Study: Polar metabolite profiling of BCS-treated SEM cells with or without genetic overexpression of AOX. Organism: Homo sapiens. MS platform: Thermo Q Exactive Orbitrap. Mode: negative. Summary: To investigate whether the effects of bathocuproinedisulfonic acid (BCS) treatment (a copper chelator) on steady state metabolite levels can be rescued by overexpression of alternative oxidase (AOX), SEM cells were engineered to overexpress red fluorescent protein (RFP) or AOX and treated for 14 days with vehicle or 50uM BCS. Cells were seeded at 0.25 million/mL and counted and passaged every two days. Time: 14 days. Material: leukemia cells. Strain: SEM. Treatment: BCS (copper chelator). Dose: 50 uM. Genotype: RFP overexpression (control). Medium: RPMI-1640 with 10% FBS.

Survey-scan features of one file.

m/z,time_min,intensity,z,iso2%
102.028,9.62,8.3e4,-,-
164.035,9.62,8.3e4,-,-
127.076,9.62,8.2e4,-,-
77.028,9.62,7.2e4,-,-
337.998,9.62,6.9e4,-,-
343.029,9.62,6.6e4,-,-
563.986,9.62,6.6e4,-,-
344.060,9.64,2.9e5,1,-
305.051,9.64,2.9e5,-,-
115.040,9.64,2.8e5,-,-
147.043,9.64,2.3e5,-,-
108.042,9.64,1.5e5,-,-
405.028,9.64,1.3e5,-,-
390.997,9.64,1.2e5,-,-
100.012,9.64,7.9e4,-,-
126.020,9.64,7.4e4,-,-
131.071,9.64,7.2e4,-,-
198.060,9.64,7.2e4,-,-
238.978,9.64,6.6e4,-,-
337.063,9.66,7.4e4,-,-
372.971,9.66,6.6e4,-,-
214.048,9.67,1.2e6,-,-
102.056,9.67,9.9e5,-,-
168.028,9.67,5.5e5,-,-
213.981,9.67,5.2e5,-,-
134.049,9.67,1.7e5,-,-
197.996,9.67,1.6e5,-,-
185.155,9.67,1.4e5,-,-
276.072,9.67,1.3e5,-,-
232.082,9.67,1.2e5,-,-
159.066,9.67,1.1e5,-,-
388.033,9.67,1.0e5,-,-
100.987,9.67,8.9e4,-,-
186.026,9.67,8.7e4,-,-
337.041,9.67,8.3e4,-,-
378.066,9.67,7.3e4,-,-
151.056,9.67,7.3e4,-,-
366.042,9.67,6.9e4,-,-
298.054,9.67,6.7e4,-,-
250.093,9.67,6.6e4,-,-
313.004,9.67,6.4e4,-,-
545.080,9.67,6.3e4,-,-
186.953,9.67,6.1e4,-,-
133.087,9.67,6.0e4,-,-
561.078,9.67,5.9e4,-,-
315.081,9.68,4.1e5,1,-
306.985,9.69,1.3e6,-,-
175.017,9.69,8.0e5,-,-
364.991,9.69,7.0e5,1,-
174.963,9.69,3.9e5,-,-
570.997,9.69,2.9e5,-,-
259.984,9.69,2.7e5,-,-
535.026,9.69,1.6e5,1,-
425.003,9.69,1.5e5,1,-
197.994,9.69,1.4e5,-,-
187.098,9.69,1.4e5,-,-
390.081,9.69,1.1e5,-,-
191.027,9.69,1.1e5,-,-
260.992,9.69,1.1e5,-,-
315.068,9.69,9.0e4,-,-
308.981,9.69,8.5e4,-,-
502.980,9.69,7.8e4,-,-
366.068,9.69,7.6e4,-,-
366.971,9.69,7.3e4,-,-
390.980,9.69,7.3e4,-,-
330.980,9.69,6.9e4,-,-
295.885,9.69,6.7e4,-,-
380.047,9.72,1.6e5,-,-
320.062,9.72,1.2e5,-,-
137.024,9.72,1.1e5,-,-
360.055,9.72,1.1e5,-,-
129.030,9.72,1.0e5,-,-
149.009,9.72,9.6e4,-,-
193.008,9.72,8.5e4,-,-
233.030,9.72,6.1e4,-,-
425.086,9.73,7.4e4,-,-
151.040,9.74,2.8e5,-,-
118.041,9.74,8.5e4,-,-
435.078,9.76,6.0e5,1,-
329.112,9.76,1.4e5,-,-
80.965,9.76,6.0e5,-,-
178.992,9.76,1.1e5,-,-
96.009,9.76,7.6e4,-,-
155.071,9.76,6.2e4,-,-
135.045,9.76,6.1e4,-,-
241.145,9.76,5.9e4,-,-
154.027,9.79,1.0e6,-,-
130.051,9.79,2.0e5,-,-
229.958,9.79,9.2e4,-,-
228.064,9.79,8.8e4,-,-
146.018,9.79,8.4e4,-,-
197.978,9.81,1.6e5,-,-
172.958,9.81,1.4e5,-,-
242.080,9.81,1.3e5,-,-
280.035,9.81,1.3e5,-,-
131.083,9.81,8.3e4,-,-
100.988,9.81,8.3e4,-,-
337.094,9.81,8.2e4,-,-
88.040,9.81,8.2e4,-,-
213.186,9.81,7.2e4,-,-
197.913,9.81,6.5e4,-,-
160.062,9.81,6.4e4,-,-
239.129,9.81,6.3e4,-,-
359.043,9.83,4.0e5,-,-
257.981,9.83,3.9e5,-,-
351.057,9.83,2.9e5,-,-
534.122,9.83,1.6e5,-,-
259.985,9.83,9.0e4,-,-
137.041,9.84,1.2e6,-,-
132.030,9.84,8.2e5,-,-
168.043,9.84,7.3e5,-,-
71.014,9.84,4.8e5,-,-
218.035,9.84,1.7e5,-,-
152.035,9.84,9.6e4,-,-
234.025,9.84,8.8e4,-,-
312.085,9.84,8.8e4,-,-
177.092,9.84,6.8e4,-,-
173.118,9.84,6.5e4,-,-
374.086,9.86,2.6e5,1,-
122.985,9.86,2.7e5,-,-
134.047,9.86,2.2e5,-,-
566.114,9.86,1.9e5,-,-
749.184,9.86,1.3e5,-,-
185.969,9.86,1.1e5,-,-
95.962,9.86,1.0e5,-,-
201.113,9.86,8.3e4,-,-
369.004,9.86,6.3e4,-,-
200.174,9.86,6.2e4,-,-
175.017,9.89,3.0e5,-,-
550.117,9.89,2.4e5,1,-
157.087,9.89,2.2e5,-,-
152.012,9.89,2.0e5,-,-
98.025,9.89,1.7e5,-,-
568.130,9.89,1.4e5,1,-
392.096,9.89,1.2e5,-,-
245.062,9.89,1.2e5,-,-
175.035,9.89,1.1e5,-,-
138.986,9.89,1.0e5,-,-
201.021,9.89,8.7e4,-,-
156.001,9.89,7.0e4,-,-
155.108,9.89,7.0e4,-,-
146.025,9.89,6.2e4,-,-
375.038,9.91,1.4e6,-,-
393.049,9.91,1.1e6,1,5
306.985,9.91,7.7e5,1,11
364.991,9.91,3.9e5,1,-
359.043,9.91,3.4e5,-,-
374.041,9.91,3.2e5,-,-
570.999,9.91,1.9e5,-,-
392.057,9.91,1.9e5,-,-
534.123,9.91,1.3e5,-,-
358.046,9.91,8.5e4,-,-
260.992,9.91,7.7e4,-,-
269.248,9.91,5.9e4,-,-
175.033,9.91,3.6e5,-,-
177.040,9.91,6.4e4,-,-
309.060,9.91,6.3e4,-,-
334.125,9.91,6.2e4,-,-
257.981,9.93,6.0e5,1,18
686.125,9.93,3.9e5,1,-
351.057,9.93,3.3e5,1,-
129.056,9.94,1.9e5,-,-
191.009,9.94,1.6e5,-,-
689.129,9.94,8.7e4,-,-
141.092,9.94,7.9e4,-,-
250.145,9.94,7.4e4,-,-
249.061,9.94,7.3e4,-,-
418.043,9.94,6.4e4,-,-
183.103,9.94,6.3e4,-,-
291.160,9.94,6.2e4,-,-
251.024,9.96,2.6e5,-,-
284.268,9.96,2.1e5,-,-
175.087,9.96,1.3e5,-,-
241.217,9.96,1.1e5,-,-
354.073,9.96,8.8e4,-,-
198.061,9.96,8.1e4,-,-
135.971,9.96,7.7e4,-,-
564.111,9.96,7.3e4,-,-
558.067,9.96,6.6e4,-,-
307.065,9.99,1.1e6,1,-
71.014,9.99,6.4e5,-,-
78.959,9.99,3.9e5,-,-
197.977,9.99,1.8e5,-,-
147.023,9.99,1.5e5,-,-
300.049,9.99,1.4e5,-,-
546.099,9.99,1.4e5,-,-
566.980,9.99,1.4e5,-,-
153.990,9.99,9.5e4,-,-
197.057,9.99,9.2e4,-,-
424.054,9.99,7.5e4,-,-
135.945,9.99,7.2e4,-,-
396.971,9.99,6.6e4,-,-
173.045,9.99,6.3e4,-,-
112.999,9.99,6.0e4,-,-
343.020,10.01,7.9e5,1,6
675.073,10.01,7.7e5,1,12
127.999,10.01,4.5e5,-,-
76.970,10.01,3.4e5,-,-
227.202,10.01,2.1e5,-,-
525.037,10.01,2.1e5,-,-
197.979,10.01,1.8e5,-,-
385.015,10.01,1.4e5,-,-
678.077,10.01,1.4e5,1,-
858.141,10.01,1.1e5,-,-
236.037,10.01,8.9e4,-,-
441.070,10.01,8.5e4,-,-
139.004,10.01,7.2e4,-,-
103.040,10.01,7.0e4,-,-
100.040,10.01,6.1e4,-,-
473.081,10.03,1.0e5,1,-
502.992,10.03,8.7e4,-,-
83.014,10.04,9.9e5,-,-
147.024,10.04,2.1e5,-,-
436.054,10.04,1.3e5,-,-
173.082,10.04,1.1e5,-,-
100.988,10.04,1.1e5,-,-
191.089,10.04,1.1e5,-,-
147.077,10.04,1.1e5,-,-
193.035,10.04,9.5e4,-,-
408.032,10.04,8.4e4,-,-
585.128,10.04,6.0e4,-,-
697.054,10.06,1.4e5,1,-
71.014,10.06,7.4e5,-,-
281.248,10.06,2.1e5,-,-
129.014,10.06,1.5e5,-,-
185.082,10.06,1.4e5,-,-
277.144,10.06,1.4e5,-,-
378.085,10.06,8.4e4,-,-
406.044,10.06,7.6e4,-,-
148.994,10.06,7.6e4,-,-
177.092,10.06,6.3e4,-,-
371.020,10.08,1.3e5,-,-
191.010,10.09,3.5e5,-,-
100.012,10.09,2.0e5,-,-
129.024,10.09,1.4e5,-,-
635.044,10.09,1.3e5,-,-
163.062,10.09,1.2e5,-,-
431.077,10.09,8.7e4,-,-
602.135,10.09,8.5e4,-,-
403.026,10.09,8.0e4,-,-
259.022,10.09,8.0e4,-,-
323.015,10.09,7.9e4,-,-
341.026,10.09,6.5e4,-,-
619.084,10.09,6.0e4,-,-
219.034,10.09,5.9e4,-,-
475.066,10.11,7.7e4,-,-
584.124,10.11,2.1e5,-,-
281.028,10.11,1.8e5,-,-
251.017,10.11,9.9e4,-,-
96.009,10.11,6.9e4,-,-
600.023,10.11,6.2e4,-,-
339.057,10.13,1.5e5,-,-
83.014,10.14,1.3e6,-,-
71.014,10.14,1.0e6,-,-
121.029,10.14,7.8e5,-,-
217.016,10.14,4.1e5,-,-
364.991,10.14,3.3e5,1,-
152.981,10.14,3.1e5,-,-
164.056,10.14,2.8e5,-,-
405.029,10.14,2.7e5,-,-
393.037,10.14,2.0e5,-,-
183.971,10.14,1.9e5,-,-
601.071,10.14,1.5e5,-,-
227.961,10.14,1.4e5,-,-
213.002,10.14,1.1e5,-,-
235.027,10.14,9.9e4,-,-
399.981,10.14,9.8e4,1,-
487.100,10.14,9.7e4,-,-
216.020,10.14,9.6e4,-,-
86.001,10.14,9.3e4,-,-
505.062,10.14,9.3e4,-,-
398.058,10.14,8.6e4,-,-
93.001,10.14,8.0e4,-,-
320.062,10.14,7.0e4,-,-
619.039,10.14,6.8e4,-,-
299.039,10.14,6.8e4,-,-
250.986,10.14,6.3e4,-,-
198.060,10.14,6.3e4,-,-
425.072,10.14,6.1e4,-,-
390.036,10.16,1.4e6,-,-
599.020,10.16,1.7e5,-,-
428.951,10.16,1.3e5,-,-
412.049,10.16,7.8e4,-,-
130.998,10.16,5.3e5,-,-
441.049,10.16,3.7e5,1,-
427.959,10.16,2.6e5,-,-
208.046,10.16,1.9e5,-,-
402.107,10.16,6.6e4,-,-
177.004,10.16,6.4e4,-,-
246.023,10.16,6.2e4,-,-
245.039,10.16,6.0e4,-,-
392.036,10.19,7.8e5,-,-
411.048,10.19,5.9e5,-,-
617.033,10.19,2.7e5,-,-
364.057,10.19,2.6e5,-,-
129.014,10.19,2.5e5,-,-
113.024,10.19,2.2e5,-,-
346.047,10.19,2.0e5,-,-
190.949,10.19,1.4e5,-,-
346.056,10.19,1.3e5,-,-
129.026,10.19,9.2e4,-,-
323.029,10.19,8.5e4,-,-
313.044,10.19,7.8e4,-,-
204.999,10.19,7.5e4,-,-
139.026,10.19,6.9e4,-,-
133.087,10.19,6.9e4,-,-
197.912,10.19,6.0e4,-,-
365.054,10.21,1.3e6,1,-
425.003,10.21,8.8e5,-,-
347.043,10.21,8.5e5,1,-
71.014,10.21,7.9e5,-,-
443.013,10.21,7.7e5,1,-
73.029,10.21,4.4e5,-,-
427.025,10.21,4.0e5,1,12
112.988,10.21,3.9e5,-,-
142.999,10.21,3.6e5,-,-
520.990,10.21,3.5e5,1,-
147.024,10.21,3.3e5,-,-
502.980,10.21,2.7e5,-,-
640.031,10.21,1.7e5,-,-
361.039,10.21,1.7e5,-,-
539.001,10.21,1.6e5,-,-
129.023,10.21,1.5e5,-,-
294.993,10.21,1.3e5,-,-
430.061,10.21,1.2e5,-,-
381.013,10.21,1.1e5,-,-
487.021,10.21,1.0e5,-,-
447.992,10.21,1.0e5,-,-
441.069,10.21,1.0e5,-,-
294.050,10.21,1.0e5,-,-
100.988,10.21,9.9e4,-,-
134.047,10.21,9.6e4,-,-
147.079,10.21,9.3e4,-,-
313.004,10.21,8.1e4,-,-
89.013,10.21,8.0e4,-,-
170.009,10.21,8.0e4,-,-
152.035,10.21,7.9e4,-,-
199.098,10.21,7.8e4,-,-
149.046,10.21,7.5e4,-,-
113.061,10.21,7.1e4,-,-
637.051,10.21,6.6e4,-,-
200.174,10.21,6.0e4,-,-
423.039,10.23,5.0e5,-,-
143.108,10.24,8.7e5,-,-
191.011,10.24,2.8e5,-,-
504.009,10.24,2.4e5,-,-
147.024,10.24,1.8e5,-,-
72.993,10.24,1.1e5,-,-
173.082,10.24,9.7e4,-,-
111.020,10.24,9.6e4,-,-
439.013,10.24,9.2e4,-,-
118.998,10.24,9.0e4,-,-
164.035,10.24,8.4e4,-,-
377.016,10.24,8.0e4,-,-
658.040,10.24,7.7e4,-,-
303.035,10.24,7.7e4,-,-
303.053,10.24,7.3e4,-,-
109.041,10.24,7.1e4,-,-
184.048,10.24,6.9e4,-,-
179.056,10.24,6.7e4,-,-
224.028,10.24,6.2e4,-,-
273.038,10.24,6.0e4,-,-
361.018,10.26,2.9e5,1,-
379.029,10.26,1.7e5,-,-
461.024,10.26,1.6e5,-,-
382.965,10.26,1.0e5,1,-
395.026,10.26,8.5e4,-,-
368.009,10.26,8.1e4,-,-
481.040,10.26,1.2e5,2,-
505.031,10.26,9.0e4,-,-
129.059,10.26,7.9e4,-,-
114.019,10.26,7.8e4,-,-
177.092,10.26,7.7e4,-,-
644.047,10.26,6.0e4,-,-
343.029,10.28,1.9e5,1,-
364.991,10.29,3.6e5,-,-
302.533,10.29,2.9e5,-,-
257.981,10.29,2.2e5,-,-
320.062,10.29,9.4e4,-,-
628.059,10.29,6.7e4,-,-
294.083,10.29,6.1e4,-,-
168.991,10.31,1.4e5,-,-
258.038,10.31,1.3e5,-,-
253.050,10.31,1.0e5,-,-
820.086,10.31,9.2e4,-,-
154.981,10.31,8.9e4,-,-
131.071,10.31,7.5e4,-,-
613.143,10.33,2.2e5,1,5
425.038,10.34,1.3e6,1,-
341.073,10.34,4.2e5,-,-
112.988,10.34,4.1e5,-,-
424.042,10.34,4.0e5,-,-
127.076,10.34,8.4e4,-,-
163.113,10.34,8.4e4,-,-
365.009,10.34,8.0e4,-,-
417.052,10.34,7.6e4,-,-
84.009,10.34,6.8e4,-,-
424.054,10.34,6.1e4,-,-
407.028,10.36,1.1e6,1,-
406.031,10.36,2.8e5,-,-
